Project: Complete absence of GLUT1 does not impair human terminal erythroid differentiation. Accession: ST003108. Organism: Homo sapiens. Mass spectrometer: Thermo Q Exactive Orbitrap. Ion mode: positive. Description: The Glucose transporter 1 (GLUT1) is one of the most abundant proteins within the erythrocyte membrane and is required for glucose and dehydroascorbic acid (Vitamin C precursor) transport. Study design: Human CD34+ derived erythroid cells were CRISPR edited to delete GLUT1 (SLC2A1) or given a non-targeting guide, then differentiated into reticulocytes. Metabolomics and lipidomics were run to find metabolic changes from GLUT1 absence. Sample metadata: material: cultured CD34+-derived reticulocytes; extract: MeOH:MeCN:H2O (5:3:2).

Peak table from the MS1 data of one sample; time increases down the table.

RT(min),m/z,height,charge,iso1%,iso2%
2.03,312.2164,8.6e4,-,-,-
2.03,165.0546,6.0e4,-,-,-
2.03,177.1636,3.8e4,-,-,-
2.03,350.2319,3.4e4,-,-,-
2.03,412.3415,3.0e4,-,-,-
2.03,337.1616,2.8e4,-,-,-
2.03,123.0443,2.4e4,-,-,-
2.03,815.4900,2.0e5,-,-,-
2.03,313.2368,1.6e5,-,-,-
2.03,729.4172,1.5e5,1,45,-
2.03,149.0596,1.1e5,-,-,-
2.03,219.1750,1.0e5,-,-,-
2.03,289.1430,6.7e4,-,-,-
2.03,119.0705,5.8e4,-,-,-
2.03,205.1221,5.7e4,-,-,-
2.03,361.3207,5.6e4,-,-,-
2.03,159.0803,4.5e4,-,-,-
2.03,246.6056,4.3e4,-,-,-
2.03,111.0556,2.5e4,-,-,-
2.03,84.0451,1.9e4,-,-,-
2.03,153.0910,1.7e4,-,-,-
2.04,395.2423,2.2e5,1,24,-
2.04,402.3573,1.8e5,-,-,-
2.04,309.1691,1.5e5,1,22,-
2.04,87.0923,1.4e5,-,-,-
2.04,417.2240,1.1e5,-,-,-
2.04,731.6049,1.1e5,1,46,13
2.04,314.3413,7.1e4,-,-,-
2.04,423.2344,6.1e4,-,-,-
2.04,751.5443,6.0e4,-,-,-
2.04,595.0128,5.3e4,-,-,-
2.04,573.0307,5.3e4,-,-,-
2.04,767.5396,4.1e4,-,-,-
2.04,594.4122,3.7e4,-,-,-
2.04,772.5824,2.3e4,-,-,-
2.04,477.1985,1.9e4,-,-,-
2.04,790.6199,1.9e4,-,-,-
2.04,377.2310,1.9e4,-,-,-
2.04,700.4513,1.7e4,-,-,-
2.04,351.2142,1.7e4,-,-,-
2.04,701.5581,2.5e5,1,45,-
2.04,317.1719,1.4e5,-,-,-
2.04,265.1794,1.1e5,1,18,-
2.04,281.1742,1.0e5,-,-,-
2.04,811.6657,7.9e4,-,-,-
2.04,256.2994,7.3e4,-,-,-
2.04,125.0000,6.8e4,-,-,-
2.04,768.5880,4.9e4,-,-,-
2.04,733.5563,4.7e4,-,-,-
2.04,809.6496,4.7e4,1,38,-
2.04,736.5747,3.9e4,-,-,-
2.04,418.2796,3.4e4,-,-,-
2.04,785.6460,3.3e4,1,41,-
2.04,787.6645,3.1e4,-,-,-
2.04,75.0561,2.9e4,-,-,-
2.04,798.6334,2.7e4,-,-,-
2.04,746.5672,2.5e4,-,-,-
2.04,771.6070,2.4e4,-,-,-
2.04,745.5913,1.6e4,-,-,-
2.04,798.5951,1.4e4,-,-,-
2.05,209.1170,2.8e5,-,-,-
2.05,198.1850,2.0e5,-,-,-
2.05,349.1407,1.3e5,-,-,-
2.05,247.1301,1.3e5,-,-,-
2.05,299.1828,5.2e4,-,-,-
2.05,643.3444,4.9e4,-,-,-
2.05,722.5108,4.2e4,1,45,-
2.05,728.5573,1.9e4,-,-,-
2.06,355.1486,2.4e5,-,-,-
2.06,452.3728,2.1e5,1,30,-
2.06,286.3100,9.8e4,-,-,-
2.06,546.3522,7.3e4,-,-,-
2.06,372.3468,4.9e4,-,-,-
2.06,90.9772,4.8e4,-,-,-
2.06,393.3080,4.7e4,-,-,-
2.06,268.2631,3.9e4,-,-,-
2.06,331.1509,3.3e4,-,-,-
2.06,279.2315,2.5e4,-,-,-
2.06,718.5360,2.3e4,-,-,-
2.06,746.6029,2.1e4,-,-,-
2.06,757.6206,1.8e4,-,-,-
2.06,734.5683,2.8e5,1,47,-
2.06,786.5987,2.6e5,1,44,-
2.06,375.2136,2.3e5,-,-,-
2.06,370.2583,2.0e5,-,-,-
2.06,414.3570,1.5e5,1,27,-
2.06,788.6143,1.5e5,1,50,-
2.06,750.5419,1.5e5,-,-,-
2.06,794.6036,1.4e5,1,53,-
2.06,732.5529,1.2e5,-,-,-
2.06,482.3598,1.1e5,1,35,-
2.06,223.0962,9.5e4,-,-,-
2.06,766.5358,8.5e4,-,-,-
2.06,812.6112,8.4e4,-,-,-
2.06,394.2949,8.3e4,-,-,-
2.06,339.1538,7.5e4,-,-,-
2.06,740.5211,7.5e4,-,-,-
2.06,780.5876,6.1e4,1,60,-
2.06,310.2008,5.9e4,-,-,-
2.06,241.1067,5.6e4,-,-,-
